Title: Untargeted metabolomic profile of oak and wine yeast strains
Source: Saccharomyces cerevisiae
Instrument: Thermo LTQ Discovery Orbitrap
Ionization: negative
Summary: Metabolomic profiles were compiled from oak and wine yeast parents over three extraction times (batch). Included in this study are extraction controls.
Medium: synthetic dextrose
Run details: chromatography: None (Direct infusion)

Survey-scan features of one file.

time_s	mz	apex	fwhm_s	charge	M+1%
3	655.833	4.0e5	2	-	-
3	655.714	2.1e5	4	-	-
3	163.982	1.1e5	4	-	-
4	326.568	2.2e5	7	-	-
4	72.872	9.0e4	5	-	-
4	655.939	4.0e5	2	-	-
4	655.908	3.7e5	7	-	-
4	655.176	4.1e4	3	-	-
5	655.895	2.5e5	4	-	-
5	96.960	6.4e6	1	-	-
5	655.678	3.9e5	6	-	-
5	655.335	1.3e5	3	-	-
5	163.924	8.3e4	4	-	-
5	163.931	7.6e4	6	-	-
5	163.877	6.9e4	5	-	-
5	72.855	6.7e4	3	-	-
5	72.852	6.7e4	6	-	-
5	163.886	6.3e4	7	-	-
5	72.861	4.8e4	2	-	-
5	216.919	4.4e4	3	-	-
6	655.790	4.6e5	3	3	69
6	174.089	1.4e5	14	-	-
6	131.083	1.3e5	15	-	-
6	297.243	1.3e5	10	-	-
6	314.864	1.3e5	5	-	-
6	259.022	7.5e4	10	-	-
6	72.860	7.0e4	6	-	-
6	256.236	6.5e4	13	-	-
6	338.989	6.4e4	3	-	-
6	72.850	6.0e4	6	-	-
6	339.200	5.3e4	10	-	-
6	299.006	5.0e4	5	-	-
6	411.348	4.7e4	11	-	-
6	295.228	4.6e4	9	-	-
6	655.845	6.0e5	2	-	-
6	656.199	1.0e5	3	-	-
6	163.952	8.7e4	15	-	-
6	72.868	8.7e4	2	-	-
6	677.496	8.1e4	5	1	47
7	656.027	2.1e5	4	-	-
7	72.867	5.1e4	6	-	-
7	428.818	4.1e4	3	-	-
7	656.084	3.0e5	3	-	-
7	163.955	8.5e4	6	-	-
7	655.198	4.1e4	3	-	-
7	218.905	3.7e4	7	-	-
7	314.877	3.6e4	4	-	-
7	81.642	2.5e4	6	-	-
8	98.956	4.7e5	8	-	-
8	655.495	2.2e5	4	-	-
8	655.291	2.0e5	3	-	-
8	311.168	1.6e5	9	1	19
8	326.547	9.8e4	2	-	-
8	385.296	9.2e4	9	-	-
8	163.899	7.6e4	3	-	-
8	163.862	7.2e4	3	-	-
8	72.830	6.9e4	4	-	-
8	97.960	6.9e4	8	-	-
8	72.824	5.3e4	6	-	-
8	163.847	5.0e4	4	-	-
8	72.843	4.7e4	5	-	-
8	72.821	4.4e4	5	-	-
8	72.835	4.2e4	6	-	-
8	486.199	4.1e4	2	-	-
8	72.845	4.0e4	15	-	-
8	305.212	3.9e4	7	-	-
8	163.870	3.4e4	4	-	-
8	479.067	2.8e4	6	-	-
8	254.220	2.8e4	3	-	-
8	96.960	9.8e6	3	-	-
8	194.928	2.2e6	7	-	-
8	227.202	1.1e6	8	1	17
8	163.113	5.0e5	10	1	12
8	216.909	3.9e5	8	-	-
8	330.850	2.5e5	7	-	-
8	196.923	1.7e5	7	-	-
8	325.184	1.4e5	9	-	-
8	234.883	1.0e5	8	-	-
8	299.259	8.8e4	9	-	-
8	297.153	7.9e4	8	-	-
8	488.755	4.8e4	6	-	-
8	332.847	3.6e4	3	-	-
9	279.233	3.6e5	8	1	20
9	655.729	2.2e5	4	-	-
9	171.139	1.3e5	9	-	-
9	163.927	8.3e4	4	-	-
9	466.773	8.1e4	6	-	-
9	199.170	6.4e4	12	-	-
9	163.865	6.4e4	3	-	-
9	679.494	6.2e4	6	-	-
9	173.118	4.3e4	4	-	-
9	72.837	3.8e4	5	-	-
9	293.212	2.4e4	6	-	-
9	96.960	1.1e7	6	-	-
9	339.233	3.8e6	10	1	20
9	232.883	2.1e6	8	-	-
9	79.958	1.1e6	7	-	-
9	307.228	5.2e5	9	1	16
9	89.025	4.1e5	14	-	-
9	368.807	3.6e5	8	-	-
9	281.248	3.1e5	9	-	-
9	253.217	1.6e5	8	-	-
9	352.833	1.4e5	8	-	-
9	353.212	1.3e5	9	1	21
9	91.040	1.0e5	10	-	-
9	98.965	9.8e4	7	-	-
9	271.228	9.3e4	11	-	-
9	370.804	8.3e4	5	-	-
9	102.056	7.2e4	11	-	-
9	196.932	3.8e4	6	-	-
9	437.363	3.8e4	4	-	-
10	655.955	3.8e5	9	-	-
10	655.459	2.0e5	3	-	-
10	234.878	1.1e5	8	-	-
10	504.728	9.9e4	4	-	-
10	163.918	8.9e4	10	-	-
10	72.880	8.0e4	10	-	-
10	435.348	7.1e4	8	-	-
10	163.915	6.7e4	3	-	-
10	72.858	4.6e4	6	-	-
10	656.155	4.4e5	4	-	-
11	326.575	1.8e5	8	-	-
11	164.015	6.9e4	6	-	-
11	164.042	6.4e4	2	-	-
11	409.311	3.1e4	7	-	-
11	96.960	9.3e6	2	-	-
11	656.293	3.0e5	2	-	-
11	495.042	1.9e5	11	-	-
11	656.470	1.8e5	5	-	-
11	119.035	1.3e5	15	-	-
11	143.035	1.2e5	13	-	-
11	164.089	1.1e5	2	-	-
11	272.056	7.3e4	4	-	-
11	164.066	7.2e4	2	-	-
11	72.927	6.9e4	9	-	-
11	164.071	6.9e4	4	-	-
11	72.918	5.3e4	6	-	-
11	72.936	4.9e4	2	-	-
11	265.148	4.7e4	10	-	-
11	406.763	4.3e4	8	-	-
11	72.938	2.7e4	2	-	-
12	194.937	5.4e5	7	-	-
12	277.023	5.1e5	5	1	7
12	655.922	4.4e5	3	-	-
12	656.206	2.7e5	6	-	-
12	71.014	1.9e5	15	-	-
12	326.596	1.7e5	3	-	-
12	270.839	1.1e5	7	-	-
12	206.937	9.6e4	10	-	-
12	254.958	6.8e4	12	-	-
12	164.086	5.7e4	4	-	-
12	72.931	4.5e4	4	-	-
12	215.033	4.4e4	10	-	-
12	390.789	3.1e4	4	-	-
12	232.893	2.9e5	7	-	-
12	656.256	2.1e5	4	-	-
12	314.979	1.9e5	12	-	-
12	326.587	1.8e5	4	-	-
12	450.902	1.4e5	9	-	-
12	163.989	9.3e4	2	-	-
12	164.094	6.8e4	4	-	-
12	280.985	5.3e4	5	-	-
12	164.101	4.8e4	5	-	-
12	87.009	8.1e4	10	-	-
12	130.088	5.3e4	9	-	-
12	180.060	3.4e4	11	-	-
13	655.853	3.5e5	4	-	-
13	78.959	1.1e5	12	-	-
13	164.025	9.8e4	5	-	-
13	116.072	4.9e4	10	-	-
13	785.727	4.8e4	10	-	-
13	72.851	4.5e4	5	-	-
13	655.237	4.1e4	2	-	-
13	419.511	3.0e4	6	-	-
13	655.541	2.2e5	2	-	-
13	134.916	1.6e5	13	-	-
13	656.524	1.3e5	6	-	-
13	306.076	6.8e4	11	-	-
13	216.919	4.5e4	6	-	-
13	310.012	4.1e4	10	-	-
13	254.865	3.5e4	8	-	-
13	319.925	3.2e4	4	-	-
13	196.384	2.8e4	5	-	-
13	72.842	2.5e4	3	-	-
14	655.785	4.4e5	2	-	-
14	59.014	1.4e5	15	-	-
14	85.030	1.1e5	17	-	-
14	217.012	8.2e4	10	-	-
14	72.857	6.2e4	4	-	-
14	232.902	4.7e4	10	-	-
14	338.989	4.4e4	3	-	-
14	195.665	4.4e4	5	-	-
14	72.835	4.1e4	9	-	-
14	277.033	4.2e5	6	-	-
14	145.062	3.1e5	14	-	-
14	72.900	7.4e4	4	-	-
14	655.285	4.8e4	5	-	-
14	131.035	4.4e4	14	-	-
14	395.247	3.1e4	3	-	-
15	179.056	4.4e5	15	-	-
